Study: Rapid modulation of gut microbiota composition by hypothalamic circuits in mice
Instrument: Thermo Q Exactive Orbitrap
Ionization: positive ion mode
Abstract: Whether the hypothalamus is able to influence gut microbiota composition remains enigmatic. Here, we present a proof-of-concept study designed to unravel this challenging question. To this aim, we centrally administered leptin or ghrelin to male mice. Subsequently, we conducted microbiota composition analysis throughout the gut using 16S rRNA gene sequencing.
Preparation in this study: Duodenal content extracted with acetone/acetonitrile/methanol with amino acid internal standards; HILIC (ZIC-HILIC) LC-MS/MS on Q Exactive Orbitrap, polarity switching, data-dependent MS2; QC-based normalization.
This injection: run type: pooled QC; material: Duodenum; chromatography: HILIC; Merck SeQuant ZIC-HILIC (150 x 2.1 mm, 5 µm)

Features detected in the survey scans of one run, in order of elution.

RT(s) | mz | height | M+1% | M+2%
291 | 104.0706 | 5.1e5 | - | -
291 | 172.0603 | 2.6e5 | - | -
291 | 446.3988 | 2.1e5 | 35 | -
291 | 211.0688 | 1.9e5 | - | -
291 | 340.1246 | 1.9e5 | - | -
291 | 115.1229 | 1.8e5 | - | -
291 | 514.2830 | 1.8e5 | 35 | -
291 | 168.0654 | 1.4e5 | - | -
291 | 171.0763 | 1.1e5 | - | -
291 | 272.1853 | 8.0e4 | - | -
291 | 173.1073 | 7.5e4 | - | -
291 | 663.3344 | 6.6e4 | - | -
291 | 538.2806 | 5.9e4 | - | -
291 | 740.5209 | 4.3e4 | - | -
291 | 114.0621 | 4.3e4 | - | -
291 | 136.0756 | 3.3e4 | - | -
291 | 148.0365 | 2.8e4 | - | -
294 | 160.1331 | 8.1e5 | - | -
294 | 206.0845 | 2.5e5 | 16 | -
294 | 247.1286 | 1.9e5 | - | -
294 | 229.1181 | 1.7e5 | - | -
294 | 220.1000 | 1.4e5 | - | -
294 | 132.0768 | 7.8e4 | - | -
294 | 390.3209 | 5.7e4 | - | -
294 | 151.1229 | 4.8e4 | - | -
294 | 274.1393 | 4.3e4 | - | -
294 | 293.1490 | 4.0e4 | - | -
294 | 371.2282 | 3.8e4 | - | -
294 | 291.1007 | 3.3e4 | - | -
294 | 131.0162 | 3.1e4 | - | -
294 | 158.0811 | 2.6e4 | - | -
294 | 208.1332 | 2.4e4 | - | -
294 | 716.5215 | 2.4e4 | - | -
294 | 98.0712 | 2.2e4 | - | -
297 | 405.1977 | 2.2e4 | - | -
300 | 358.3311 | 1.3e5 | - | -
304 | 116.0706 | 1.2e6 | - | -
304 | 74.0965 | 1.0e6 | - | -
304 | 180.1018 | 3.1e5 | - | -
304 | 310.1645 | 3.1e5 | - | -
304 | 245.0765 | 2.9e5 | - | -
304 | 113.0345 | 1.8e5 | - | -
304 | 136.1121 | 1.1e5 | - | -
304 | 512.4672 | 1.1e5 | - | -
304 | 293.1128 | 9.0e4 | - | -
304 | 432.3831 | 7.4e4 | - | -
304 | 259.2013 | 5.8e4 | - | -
304 | 208.0637 | 5.7e4 | - | -
304 | 157.1699 | 2.1e4 | - | -
307 | 777.3946 | 2.1e5 | 37 | -
307 | 476.3733 | 1.2e5 | - | -
307 | 484.4358 | 1.2e5 | - | -
307 | 541.1958 | 6.5e4 | - | -
307 | 794.4217 | 6.4e4 | - | -
307 | 144.1383 | 6.1e4 | - | -
307 | 333.2168 | 5.7e4 | - | -
307 | 364.1165 | 3.8e4 | - | -
307 | 216.1958 | 2.2e4 | - | -
310 | 456.4052 | 4.0e5 | 34 | -
310 | 685.3583 | 3.6e5 | 32 | -
310 | 194.0672 | 3.3e5 | - | -
310 | 194.1539 | 2.9e5 | - | -
310 | 138.0912 | 2.8e5 | 10 | -
310 | 668.3320 | 1.4e5 | 41 | -
310 | 214.1800 | 1.2e5 | - | -
310 | 257.1129 | 1.2e5 | - | -
310 | 472.3419 | 1.1e5 | - | -
310 | 154.0377 | 1.0e5 | - | -
310 | 139.0614 | 8.9e4 | - | -
310 | 110.0349 | 4.9e4 | - | -
310 | 205.0971 | 4.4e4 | - | -
310 | 258.1447 | 2.2e4 | - | -
314 | 102.0913 | 7.0e5 | - | -
314 | 342.2635 | 3.6e5 | - | -
314 | 442.3886 | 2.2e5 | - | -
314 | 316.2115 | 1.1e5 | - | -
314 | 176.1182 | 1.0e5 | - | -
314 | 85.0261 | 5.4e4 | - | -
314 | 480.4044 | 4.2e4 | - | -
314 | 300.3258 | 2.4e4 | - | -
314 | 81.0497 | 2.1e4 | - | -
317 | 137.0458 | 8.6e5 | - | -
317 | 450.3582 | 3.3e5 | 38 | -
317 | 286.3101 | 3.0e5 | 22 | -
317 | 446.3261 | 2.5e5 | - | -
317 | 185.1073 | 2.1e5 | - | -
317 | 190.1072 | 2.0e5 | - | -
317 | 414.3212 | 1.8e5 | - | -
317 | 146.1539 | 1.6e5 | - | -
317 | 83.0545 | 9.4e4 | - | -
317 | 83.0540 | 7.8e4 | - | -
317 | 440.3727 | 7.6e4 | - | -
317 | 164.1070 | 4.3e4 | - | -
317 | 171.1128 | 3.6e4 | - | -
317 | 175.0712 | 3.1e4 | - | -
317 | 202.1801 | 2.8e4 | - | -
317 | 307.2820 | 2.1e4 | - | -
317 | 196.1081 | 2.1e4 | - | -
320 | 67.0418 | 2.8e5 | - | -
320 | 533.3408 | 1.6e5 | - | -
320 | 210.1236 | 4.5e4 | - | -
320 | 284.2945 | 3.7e4 | - | -
324 | 414.3573 | 5.8e5 | 27 | -
324 | 124.1121 | 2.0e5 | - | -
324 | 83.0395 | 1.8e5 | - | -
324 | 412.3417 | 1.7e5 | 22 | -
324 | 85.0275 | 1.6e5 | - | -
324 | 196.1696 | 1.1e5 | - | -
324 | 106.0840 | 5.7e4 | - | -
324 | 123.0790 | 3.1e4 | - | -
324 | 126.0207 | 2.9e4 | - | -
324 | 148.1121 | 2.7e4 | - | -
324 | 171.1377 | 2.0e4 | - | -
327 | 84.0574 | 6.3e5 | - | -
327 | 200.1644 | 1.8e5 | - | -
327 | 410.2895 | 1.4e5 | 28 | -
327 | 420.3102 | 9.5e4 | - | -
327 | 384.3112 | 7.8e4 | - | -
327 | 100.0840 | 6.6e4 | - | -
327 | 156.0589 | 5.6e4 | - | -
327 | 412.3055 | 4.1e4 | - | -
327 | 149.1073 | 3.7e4 | - | -
327 | 533.3912 | 3.2e4 | - | -
327 | 159.1127 | 2.7e4 | - | -
327 | 166.0723 | 2.4e4 | - | -
327 | 228.1593 | 1.9e4 | - | -
330 | 180.1018 | 3.8e5 | - | -
330 | 536.3249 | 1.7e5 | 21 | -
330 | 533.3583 | 1.5e5 | - | -
330 | 170.1175 | 1.5e5 | - | -
330 | 462.2661 | 8.4e4 | 41 | -
333 | 386.3260 | 6.3e5 | 24 | -
333 | 394.2948 | 5.6e5 | 25 | -
333 | 533.2828 | 9.8e4 | - | -
333 | 224.1279 | 7.0e4 | - | -
333 | 133.3296 | 6.2e4 | - | -
333 | 533.3792 | 5.8e4 | - | -
333 | 301.2048 | 2.3e4 | - | -
336 | 480.2772 | 7.8e5 | 29 | -
336 | 498.2881 | 5.9e5 | 30 | -
336 | 154.1225 | 7.2e4 | - | -
336 | 204.1131 | 6.7e4 | - | -
336 | 127.1229 | 4.5e4 | - | -
336 | 184.1081 | 2.3e4 | - | -
340 | 245.1857 | 2.3e5 | - | -
340 | 162.1025 | 1.8e5 | - | -
340 | 470.3472 | 1.3e5 | 30 | -
340 | 392.2790 | 9.4e4 | 25 | -
340 | 87.0439 | 4.7e4 | - | -
340 | 357.2128 | 3.6e4 | - | -
340 | 207.0877 | 2.7e4 | - | -
340 | 216.1958 | 2.6e4 | - | -
343 | 104.0705 | 5.0e5 | - | -
343 | 498.3242 | 3.1e5 | 35 | -
343 | 189.0805 | 2.6e4 | - | -
346 | 123.0552 | 5.8e5 | - | -
346 | 150.0913 | 4.0e5 | - | -
346 | 519.3096 | 2.4e5 | - | -
346 | 358.2946 | 1.9e5 | - | -
346 | 356.2792 | 1.8e5 | 21 | -
346 | 190.0498 | 1.4e5 | - | -
346 | 593.3332 | 7.0e4 | - | -
349 | 342.2635 | 5.8e5 | 17 | -
349 | 492.1859 | 3.0e5 | - | -
349 | 410.1046 | 2.0e5 | - | -
349 | 206.0481 | 1.9e5 | - | -
349 | 366.2634 | 1.3e5 | - | -
349 | 444.3315 | 1.2e5 | - | -
349 | 442.3159 | 7.9e4 | - | -
349 | 277.1577 | 6.4e4 | - | -
349 | 96.0574 | 5.4e4 | - | -
349 | 168.1132 | 2.5e4 | - | -
349 | 80.0326 | 2.5e4 | - | -
349 | 167.0563 | 2.3e4 | - | -
349 | 387.2232 | 2.2e4 | - | -
353 | 548.3359 | 3.4e5 | 29 | -
353 | 496.2722 | 3.2e5 | 28 | -
353 | 534.3088 | 1.8e5 | - | -
353 | 264.1590 | 7.4e4 | - | -
353 | 132.8257 | 6.5e4 | - | -
353 | 81.0647 | 4.1e4 | - | -
353 | 517.2813 | 3.8e4 | - | -
356 | 83.0805 | 2.7e5 | - | -
356 | 258.2061 | 2.5e5 | - | -
356 | 438.3210 | 8.7e4 | 35 | -
356 | 382.2583 | 8.6e4 | - | -
356 | 95.0634 | 5.1e4 | - | -
356 | 536.2653 | 4.4e4 | - | -
356 | 95.0851 | 2.8e4 | - | -
356 | 181.0970 | 2.5e4 | - | -
356 | 180.0879 | 2.3e4 | - | -
359 | 529.2942 | 4.2e5 | 25 | -
359 | 190.0974 | 2.7e5 | - | -
359 | 414.2848 | 1.5e5 | - | -
359 | 654.3814 | 1.5e5 | - | -
359 | 771.3806 | 5.1e4 | - | -
359 | 512.2667 | 4.2e4 | - | -
359 | 138.0661 | 2.7e4 | - | -
359 | 85.0761 | 2.6e4 | - | -
362 | 506.2781 | 8.3e5 | - | -
362 | 340.2479 | 8.9e4 | - | -
362 | 145.0971 | 8.2e4 | - | -
362 | 182.0812 | 5.1e4 | - | -
362 | 130.0611 | 5.1e4 | - | -
362 | 328.2481 | 4.7e4 | - | -
362 | 690.5057 | 2.8e4 | - | -
366 | 116.0706 | 9.8e5 | - | -
366 | 88.0393 | 6.3e5 | - | -
366 | 104.0705 | 5.6e5 | - | -
366 | 72.0808 | 4.1e5 | - | -
366 | 408.3105 | 2.3e5 | 33 | -
366 | 412.3053 | 2.1e5 | - | -
366 | 141.1134 | 1.9e5 | - | -
366 | 182.9851 | 1.3e5 | - | -
366 | 79.9898 | 1.2e5 | - | -
366 | 118.1225 | 1.2e5 | - | -
366 | 373.2078 | 8.3e4 | - | -
366 | 398.2894 | 6.2e4 | - | -
366 | 69.0449 | 5.4e4 | - | -
366 | 96.0443 | 4.7e4 | - | -
366 | 414.3210 | 4.3e4 | - | -
366 | 456.2448 | 4.2e4 | - | -
366 | 718.5349 | 3.7e4 | - | -
366 | 517.3296 | 3.3e4 | - | -
366 | 175.1076 | 3.1e4 | - | -
366 | 564.3581 | 2.8e4 | - | -
366 | 156.0767 | 2.7e4 | - | -
366 | 426.3217 | 2.6e4 | - | -
366 | 162.1124 | 2.6e4 | - | -
366 | 106.0685 | 2.3e4 | - | -
366 | 177.1021 | 2.1e4 | - | -
369 | 74.0965 | 1.1e6 | - | -
369 | 314.2321 | 1.0e6 | 17 | -
369 | 60.0447 | 6.0e5 | - | -
369 | 83.0576 | 5.7e5 | - | -
369 | 108.0682 | 5.6e5 | - | -
369 | 60.0810 | 2.8e5 | - | -
369 | 156.1383 | 2.5e5 | - | -
369 | 174.1488 | 1.3e5 | - | -
369 | 84.0443 | 1.2e5 | - | -
369 | 82.0527 | 8.4e4 | - | -
369 | 300.2162 | 7.9e4 | - | -
369 | 444.3680 | 6.7e4 | - | -
369 | 231.1701 | 6.3e4 | - | -
369 | 110.0600 | 6.3e4 | - | -
369 | 538.2796 | 5.9e4 | - | -
369 | 151.0965 | 5.9e4 | - | -
369 | 208.1542 | 4.4e4 | - | -
369 | 283.1749 | 3.6e4 | - | -
369 | 148.0968 | 3.4e4 | - | -
369 | 167.0926 | 2.6e4 | - | -
369 | 157.1699 | 2.5e4 | - | -
369 | 145.9791 | 2.5e4 | - | -
369 | 163.0614 | 2.3e4 | - | -
369 | 117.0658 | 2.2e4 | - | -
369 | 199.1077 | 2.1e4 | - | -
372 | 386.2895 | 6.7e5 | - | -
372 | 410.2898 | 1.7e5 | - | -
372 | 450.2847 | 1.3e5 | - | -
372 | 114.1277 | 1.1e5 | - | -
372 | 550.3515 | 1.1e5 | - | -
372 | 103.9551 | 1.0e5 | - | -
372 | 205.0819 | 9.0e4 | - | -
372 | 312.2166 | 7.7e4 | - | -
372 | 355.3396 | 3.4e4 | - | -
372 | 154.0974 | 3.4e4 | - | -
372 | 330.2786 | 3.3e4 | - | -
372 | 165.1122 | 3.1e4 | - | -
372 | 192.0766 | 2.6e4 | - | -
372 | 77.0912 | 2.5e4 | - | -
372 | 131.1202 | 2.4e4 | - | -
372 | 172.1525 | 2.3e4 | - | -
372 | 144.1383 | 2.3e4 | - | -
372 | 157.1335 | 2.2e4 | - | -
372 | 160.0968 | 2.2e4 | - | -
372 | 400.3207 | 2.1e4 | - | -
372 | 109.0760 | 2.0e4 | - | -
375 | 83.0581 | 6.3e5 | - | -
375 | 384.2739 | 3.9e5 | 26 | -
375 | 761.3021 | 1.9e5 | 56 | -
375 | 176.1281 | 1.0e5 | - | -
375 | 124.0869 | 6.8e4 | - | -
375 | 533.3794 | 4.9e4 | - | -
375 | 169.1334 | 3.0e4 | - | -
375 | 126.0913 | 2.8e4 | - | -
375 | 126.0204 | 2.7e4 | - | -
375 | 433.2830 | 2.5e4 | - | -
375 | 133.0607 | 2.4e4 | - | -
375 | 115.0753 | 2.0e4 | - | -
379 | 456.3315 | 1.0e6 | 26 | -
379 | 233.1281 | 8.0e4 | - | -
379 | 246.1081 | 6.3e4 | - | -
379 | 228.1341 | 3.0e4 | - | -
379 | 182.0923 | 2.8e4 | - | -
379 | 131.5335 | 2.7e4 | - | -
379 | 187.0866 | 2.4e4 | - | -
382 | 430.3159 | 7.6e5 | 23 | -
382 | 498.2881 | 3.7e5 | - | -
382 | 71.0856 | 8.4e4 | - | -
385 | 328.3206 | 8.6e5 | 21 | -
385 | 166.0722 | 4.7e5 | - | -
385 | 358.2583 | 4.5e5 | - | -
385 | 454.3160 | 3.6e5 | - | -
385 | 116.1069 | 2.4e5 | - | -
385 | 230.1748 | 1.7e5 | - | -
385 | 804.5891 | 1.6e5 | - | -
385 | 363.1329 | 1.3e5 | - | -
385 | 213.1232 | 9.0e4 | - | -
385 | 547.3408 | 6.4e4 | - | -
385 | 696.4154 | 5.5e4 | - | -
385 | 172.1331 | 5.2e4 | - | -
385 | 95.0565 | 5.2e4 | - | -
385 | 310.3101 | 5.0e4 | - | -
385 | 188.1281 | 3.4e4 | - | -
388 | 60.0447 | 8.0e5 | - | -
388 | 83.0577 | 7.3e5 | - | -
388 | 428.3002 | 6.6e5 | 23 | -
388 | 218.1133 | 6.0e5 | - | -
388 | 224.0949 | 5.1e5 | - | -
388 | 774.5421 | 3.9e5 | - | -
388 | 83.0400 | 3.6e5 | - | -
388 | 130.0498 | 3.5e5 | 6 | -
388 | 274.2009 | 3.3e5 | - | -
388 | 780.5890 | 3.1e5 | 51 | -
388 | 184.0637 | 3.0e5 | - | -
388 | 142.0863 | 2.5e5 | - | -
388 | 201.0869 | 1.8e5 | - | -
388 | 350.2070 | 7.9e4 | - | -
388 | 471.3537 | 7.3e4 | - | -
388 | 73.0761 | 4.0e4 | - | -
388 | 786.5992 | 3.8e4 | - | -
388 | 313.2732 | 3.6e4 | - | -
388 | 99.0552 | 3.0e4 | - | -
388 | 195.1128 | 2.9e4 | - | -
388 | 227.1389 | 2.7e4 | - | -
388 | 73.0841 | 2.4e4 | - | -
388 | 126.0211 | 2.1e4 | - | -
392 | 128.1069 | 1.1e6 | 7 | -
392 | 158.1539 | 3.4e5 | - | -
392 | 74.0601 | 3.2e5 | - | -
392 | 790.5377 | 3.0e5 | 52 | -
392 | 282.2788 | 2.6e5 | - | -
392 | 298.2738 | 2.1e5 | - | -
392 | 876.5599 | 8.7e4 | - | -
392 | 83.0685 | 6.2e4 | - | -
392 | 280.2631 | 5.5e4 | - | -
392 | 84.0836 | 3.1e4 | - | -
395 | 766.5369 | 1.1e6 | 50 | -
395 | 764.5219 | 1.0e6 | 48 | -
395 | 402.2846 | 3.4e5 | - | -
395 | 200.1644 | 1.2e5 | - | -
395 | 398.2899 | 1.1e5 | - | -
398 | 164.0738 | 2.3e5 | - | -
398 | 754.5697 | 1.8e5 | 35 | -
398 | 180.1017 | 7.3e4 | - | -
398 | 94.0620 | 2.7e4 | - | -
402 | 400.2690 | 9.2e4 | - | -
402 | 61.0480 | 3.3e4 | - | -
405 | 217.1545 | 7.2e5 | - | -
405 | 302.3051 | 2.3e5 | - | -
405 | 442.3524 | 2.2e5 | - | -
405 | 82.7270 | 1.6e5 | - | -
405 | 316.2117 | 1.4e5 | - | -
405 | 730.5364 | 1.3e5 | - | -
405 | 83.0489 | 8.7e4 | - | -
405 | 87.0552 | 5.5e4 | - | -
405 | 242.1497 | 3.9e4 | - | -
405 | 192.0767 | 3.1e4 | - | -
405 | 61.0648 | 2.7e4 | - | -
408 | 480.2773 | 8.3e5 | 26 | -
408 | 536.3256 | 6.6e5 | 21 | -
408 | 462.2665 | 6.3e5 | 28 | -
408 | 358.2695 | 5.1e5 | - | -
408 | 105.0698 | 3.8e5 | - | -
408 | 440.3368 | 3.2e5 | 31 | -
408 | 444.3684 | 2.2e5 | 20 | -
408 | 146.0964 | 1.8e5 | - | -
408 | 133.3296 | 1.8e5 | - | -
408 | 101.0709 | 1.6e5 | - | -
408 | 133.5804 | 5.0e4 | - | -
408 | 226.6584 | 4.9e4 | - | -
408 | 702.5397 | 3.4e4 | - | -
408 | 730.5700 | 3.2e4 | - | -
408 | 156.0767 | 2.3e4 | - | -
411 | 83.0809 | 4.5e5 | - | -
411 | 414.3212 | 1.1e5 | - | -
411 | 438.3206 | 4.5e4 | - | -
414 | 531.3097 | 5.8e5 | 27 | -
414 | 416.3366 | 3.8e5 | 31 | -
414 | 302.1958 | 2.9e5 | - | -
414 | 772.5843 | 2.7e5 | 68 | -
414 | 144.1383 | 1.5e5 | - | -
414 | 201.1232 | 1.2e5 | - | -
414 | 258.1696 | 7.6e4 | - | -
414 | 852.5578 | 7.1e4 | 53 | -
414 | 149.1073 | 5.4e4 | - | -
418 | 384.2740 | 8.8e5 | - | -
418 | 593.3332 | 6.7e5 | - | -
418 | 388.3053 | 6.5e5 | - | -
418 | 386.2896 | 5.3e5 | 20 | -
